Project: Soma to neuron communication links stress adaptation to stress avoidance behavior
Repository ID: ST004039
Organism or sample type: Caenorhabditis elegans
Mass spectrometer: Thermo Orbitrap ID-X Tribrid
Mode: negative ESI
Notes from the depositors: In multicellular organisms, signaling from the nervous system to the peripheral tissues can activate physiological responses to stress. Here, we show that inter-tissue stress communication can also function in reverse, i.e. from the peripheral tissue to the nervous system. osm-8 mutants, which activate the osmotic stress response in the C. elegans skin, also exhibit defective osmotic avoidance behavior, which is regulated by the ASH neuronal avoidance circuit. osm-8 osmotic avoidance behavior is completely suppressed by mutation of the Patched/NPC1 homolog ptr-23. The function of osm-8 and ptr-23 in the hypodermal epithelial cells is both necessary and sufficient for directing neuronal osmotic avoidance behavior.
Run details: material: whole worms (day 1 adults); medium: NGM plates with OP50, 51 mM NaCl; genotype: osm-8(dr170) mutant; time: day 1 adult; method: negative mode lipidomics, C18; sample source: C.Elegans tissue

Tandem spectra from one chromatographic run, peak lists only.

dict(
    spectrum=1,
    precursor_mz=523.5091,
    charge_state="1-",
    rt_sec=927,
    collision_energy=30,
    mz_array=np.array([61.9882, 112.3649, 154.8975, 268.6615, 523.5103]),
    intensity_array=np.array([39, 19, 18, 19, 100])
)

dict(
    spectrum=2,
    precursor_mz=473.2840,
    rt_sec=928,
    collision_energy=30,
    mz_array=np.array([59.0139, 87.0087, 244.8865, 368.7207, 473.2807]),
    intensity_array=np.array([24, 6, 7, 7, 100])
)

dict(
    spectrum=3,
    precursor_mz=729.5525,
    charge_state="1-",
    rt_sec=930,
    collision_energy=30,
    mz_array=np.array([100.9342, 251.8450, 267.2330, 279.2338, 280.2361, 281.2423, 282.2450, 283.2656, 321.3701, 577.5202, 632.5845, 729.5586]),
    intensity_array=np.array([11, 10, 40, 79, 100, 70, 22, 11, 10, 12, 11, 19])
)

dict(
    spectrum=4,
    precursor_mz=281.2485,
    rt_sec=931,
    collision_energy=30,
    mz_array=np.array([237.1853, 281.2486]),
    intensity_array=np.array([1, 100])
)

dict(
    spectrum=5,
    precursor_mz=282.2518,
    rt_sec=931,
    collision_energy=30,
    mz_array=np.array([82.1473, 159.7872, 201.0277, 282.2521]),
    intensity_array=np.array([9, 8, 10, 100])
)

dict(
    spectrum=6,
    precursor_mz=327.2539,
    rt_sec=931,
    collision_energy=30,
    mz_array=np.array([59.0140, 59.3030, 103.2630, 106.1648, 120.2978, 153.7537, 187.1519]),
    intensity_array=np.array([100, 42, 39, 42, 39, 43, 41])
)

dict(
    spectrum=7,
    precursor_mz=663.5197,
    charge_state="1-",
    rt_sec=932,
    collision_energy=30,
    mz_array=np.array([87.0080, 156.0329, 306.1196, 330.6779]),
    intensity_array=np.array([76, 75, 86, 100])
)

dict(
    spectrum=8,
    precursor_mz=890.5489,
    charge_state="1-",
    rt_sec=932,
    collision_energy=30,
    mz_array=np.array([279.2332, 280.2367, 363.3404, 569.6058, 677.1992, 726.5433]),
    intensity_array=np.array([100, 10, 9, 10, 10, 34])
)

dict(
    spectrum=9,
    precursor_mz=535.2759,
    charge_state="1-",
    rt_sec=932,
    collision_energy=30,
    mz_array=np.array([59.0140, 61.9887, 236.2380, 441.3673]),
    intensity_array=np.array([100, 97, 88, 98])
)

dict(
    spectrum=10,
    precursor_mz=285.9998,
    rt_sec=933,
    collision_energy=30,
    mz_array=np.array([59.0137, 141.0625]),
    intensity_array=np.array([100, 16])
)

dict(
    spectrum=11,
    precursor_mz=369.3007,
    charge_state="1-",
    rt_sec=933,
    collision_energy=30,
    mz_array=np.array([59.0139, 74.9418, 89.0537, 353.7366, 369.2978]),
    intensity_array=np.array([60, 26, 26, 28, 100])
)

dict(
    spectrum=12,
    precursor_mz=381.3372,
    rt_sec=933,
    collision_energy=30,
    mz_array=np.array([52.6299, 83.4892, 217.0043]),
    intensity_array=np.array([87, 79, 100])
)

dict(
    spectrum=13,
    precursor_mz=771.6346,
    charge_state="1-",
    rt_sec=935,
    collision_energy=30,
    mz_array=np.array([242.2232, 269.2500, 295.2645, 343.2601]),
    intensity_array=np.array([24, 52, 100, 20])
)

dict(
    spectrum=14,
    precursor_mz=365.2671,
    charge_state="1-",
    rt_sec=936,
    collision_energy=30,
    mz_array=np.array([59.0142, 88.9551, 129.9201, 283.2634]),
    intensity_array=np.array([18, 14, 15, 100])
)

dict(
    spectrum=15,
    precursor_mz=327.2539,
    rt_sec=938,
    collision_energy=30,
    mz_array=np.array([54.8816, 59.0140, 327.2575]),
    intensity_array=np.array([23, 63, 100])
)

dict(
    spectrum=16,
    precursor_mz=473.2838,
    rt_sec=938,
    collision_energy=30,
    mz_array=np.array([59.0139, 264.9748, 310.3460, 473.2819]),
    intensity_array=np.array([27, 7, 6, 100])
)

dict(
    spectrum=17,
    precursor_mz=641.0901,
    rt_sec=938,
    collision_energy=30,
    mz_array=np.array([94.9970, 173.0252, 543.0566]),
    intensity_array=np.array([100, 45, 52])
)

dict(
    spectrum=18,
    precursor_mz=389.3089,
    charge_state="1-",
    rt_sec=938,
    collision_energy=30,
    mz_array=np.array([59.0138, 87.0089, 114.8143, 114.8247, 119.0781, 123.7035]),
    intensity_array=np.array([100, 9, 4, 3, 4, 4])
)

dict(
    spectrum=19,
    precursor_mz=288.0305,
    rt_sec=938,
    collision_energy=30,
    mz_array=np.array([59.0138, 98.0795, 185.9630, 203.9730, 227.9725, 228.9807, 229.9889]),
    intensity_array=np.array([100, 1, 4, 9, 17, 5, 2])
)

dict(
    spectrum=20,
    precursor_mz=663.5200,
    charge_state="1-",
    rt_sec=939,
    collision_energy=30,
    mz_array=np.array([92.8659, 258.2320]),
    intensity_array=np.array([82, 100])
)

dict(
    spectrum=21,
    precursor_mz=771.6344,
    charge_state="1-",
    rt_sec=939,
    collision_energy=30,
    mz_array=np.array([267.2335, 269.2492, 281.2468, 283.2666, 294.3613, 295.2271, 295.2640, 295.3076, 295.3266, 296.2689, 326.6565, 405.2790, 476.3117, 494.3247]),
    intensity_array=np.array([2, 9, 1, 2, 1, 2, 100, 3, 2, 6, 2, 4, 3, 5])
)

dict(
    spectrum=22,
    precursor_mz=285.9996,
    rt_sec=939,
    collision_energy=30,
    mz_array=np.array([59.0139, 127.0341, 275.3065]),
    intensity_array=np.array([100, 21, 22])
)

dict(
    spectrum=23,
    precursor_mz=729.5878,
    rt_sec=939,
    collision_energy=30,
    mz_array=np.array([267.2331, 268.2360, 279.2350, 280.2379, 281.2495, 282.2515, 294.2556, 381.4146, 400.2518, 478.3296, 577.9667]),
    intensity_array=np.array([100, 64, 24, 20, 29, 15, 8, 6, 7, 8, 7])
)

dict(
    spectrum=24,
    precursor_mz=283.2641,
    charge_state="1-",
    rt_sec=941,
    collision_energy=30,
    mz_array=np.array([201.0247, 283.2641]),
    intensity_array=np.array([1, 100])
)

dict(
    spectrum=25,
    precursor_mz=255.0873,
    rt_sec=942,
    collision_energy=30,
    mz_array=np.array([87.0084, 255.0855]),
    intensity_array=np.array([100, 84])
)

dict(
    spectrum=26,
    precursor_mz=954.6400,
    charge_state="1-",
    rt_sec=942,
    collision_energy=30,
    mz_array=np.array([138.0944, 141.0170, 279.2339, 463.4428, 528.0548]),
    intensity_array=np.array([19, 100, 25, 18, 18])
)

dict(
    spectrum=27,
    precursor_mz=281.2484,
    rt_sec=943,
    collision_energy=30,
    mz_array=np.array([87.0087, 281.2485]),
    intensity_array=np.array([1, 100])
)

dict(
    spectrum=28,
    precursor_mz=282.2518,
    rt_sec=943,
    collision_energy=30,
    mz_array=np.array([53.4820, 53.6308, 55.4222, 71.1113, 194.0175, 201.0276, 282.2518]),
    intensity_array=np.array([7, 6, 8, 6, 7, 8, 100])
)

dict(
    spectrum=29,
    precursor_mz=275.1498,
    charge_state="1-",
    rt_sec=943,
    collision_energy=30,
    mz_array=np.array([59.0140, 94.9235, 101.9506, 275.1517]),
    intensity_array=np.array([100, 40, 36, 94])
)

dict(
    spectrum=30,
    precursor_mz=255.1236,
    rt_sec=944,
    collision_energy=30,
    mz_array=np.array([166.0264, 255.1217]),
    intensity_array=np.array([83, 100])
)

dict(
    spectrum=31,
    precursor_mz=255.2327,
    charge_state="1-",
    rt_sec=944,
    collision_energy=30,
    mz_array=np.array([87.0085, 255.2325]),
    intensity_array=np.array([1, 100])
)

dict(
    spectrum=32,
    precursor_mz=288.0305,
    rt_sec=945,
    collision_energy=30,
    mz_array=np.array([59.0138, 103.8879, 159.8651, 185.9633, 203.9728, 214.8344, 227.9734, 228.9807]),
    intensity_array=np.array([100, 1, 1, 4, 12, 1, 18, 5])
)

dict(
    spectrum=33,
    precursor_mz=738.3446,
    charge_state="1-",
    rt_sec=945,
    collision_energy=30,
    mz_array=np.array([85.4596, 97.0733, 210.7706]),
    intensity_array=np.array([100, 90, 94])
)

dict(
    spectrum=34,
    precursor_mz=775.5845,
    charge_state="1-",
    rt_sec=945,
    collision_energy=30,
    mz_array=np.array([256.1736, 295.2641, 405.8334, 775.5870]),
    intensity_array=np.array([9, 100, 10, 46])
)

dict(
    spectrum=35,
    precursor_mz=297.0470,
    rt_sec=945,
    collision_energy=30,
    mz_array=np.array([117.0240, 136.0519, 195.8251]),
    intensity_array=np.array([80, 100, 87])
)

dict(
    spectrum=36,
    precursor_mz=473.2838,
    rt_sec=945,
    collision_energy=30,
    mz_array=np.array([59.0139, 67.0080, 87.0089, 256.9783, 473.2808]),
    intensity_array=np.array([34, 8, 8, 7, 100])
)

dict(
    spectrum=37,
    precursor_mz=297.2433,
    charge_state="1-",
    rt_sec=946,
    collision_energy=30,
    mz_array=np.array([258.7435, 297.2437]),
    intensity_array=np.array([5, 100])
)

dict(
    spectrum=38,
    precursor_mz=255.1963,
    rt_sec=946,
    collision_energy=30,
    mz_array=np.array([255.1230, 255.1604, 255.1973, 255.2325, 255.2593]),
    intensity_array=np.array([1, 1, 9, 100, 2])
)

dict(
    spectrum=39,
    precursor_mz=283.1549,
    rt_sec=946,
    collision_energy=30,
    mz_array=np.array([83.0500]),
    intensity_array=np.array([100])
)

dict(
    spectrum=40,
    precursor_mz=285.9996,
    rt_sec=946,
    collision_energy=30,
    mz_array=np.array([52.0119, 59.0138, 76.0107, 153.8371]),
    intensity_array=np.array([18, 100, 22, 22])
)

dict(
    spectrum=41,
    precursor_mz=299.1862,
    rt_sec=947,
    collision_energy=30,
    mz_array=np.array([59.0139, 87.0090, 217.0055]),
    intensity_array=np.array([100, 60, 37])
)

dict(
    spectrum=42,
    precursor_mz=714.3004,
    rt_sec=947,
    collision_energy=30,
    mz_array=np.array([140.0119, 267.2338, 281.2486, 432.2901, 450.2992]),
    intensity_array=np.array([2, 2, 100, 3, 8])
)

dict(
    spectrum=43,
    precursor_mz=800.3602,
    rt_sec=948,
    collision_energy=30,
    mz_array=np.array([121.0300, 255.2354, 283.2667, 295.2657, 347.3125, 416.0695, 710.8677]),
    intensity_array=np.array([56, 48, 32, 100, 23, 23, 26])
)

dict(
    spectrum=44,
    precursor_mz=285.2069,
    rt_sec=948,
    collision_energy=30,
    mz_array=np.array([59.0139, 285.2070]),
    intensity_array=np.array([100, 98])
)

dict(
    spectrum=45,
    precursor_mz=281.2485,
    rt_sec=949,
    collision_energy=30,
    mz_array=np.array([237.1861, 281.2485]),
    intensity_array=np.array([1, 100])
)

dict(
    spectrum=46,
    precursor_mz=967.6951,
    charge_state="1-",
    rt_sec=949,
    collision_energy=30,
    mz_array=np.array([429.3943, 546.4415, 568.7006, 967.6969]),
    intensity_array=np.array([4, 3, 4, 100])
)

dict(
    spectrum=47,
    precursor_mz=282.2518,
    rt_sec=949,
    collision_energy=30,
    mz_array=np.array([51.0086, 57.0343, 163.9249, 282.2522]),
    intensity_array=np.array([7, 9, 7, 100])
)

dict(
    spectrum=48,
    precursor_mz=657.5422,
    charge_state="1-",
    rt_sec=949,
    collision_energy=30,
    mz_array=np.array([81.5304, 122.4109, 390.8294]),
    intensity_array=np.array([77, 100, 84])
)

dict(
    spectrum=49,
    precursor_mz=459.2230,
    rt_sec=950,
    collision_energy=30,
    mz_array=np.array([59.0140, 113.0608, 161.8704, 459.2291]),
    intensity_array=np.array([100, 47, 26, 81])
)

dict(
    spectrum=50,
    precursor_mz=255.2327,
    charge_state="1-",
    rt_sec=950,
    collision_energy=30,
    mz_array=np.array([87.0086, 255.2325]),
    intensity_array=np.array([1, 100])
)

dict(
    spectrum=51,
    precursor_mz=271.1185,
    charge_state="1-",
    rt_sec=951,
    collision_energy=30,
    mz_array=np.array([56.0225, 59.0139, 67.9152, 87.0086, 126.1400, 183.1026, 271.1212]),
    intensity_array=np.array([19, 28, 21, 41, 20, 19, 100])
)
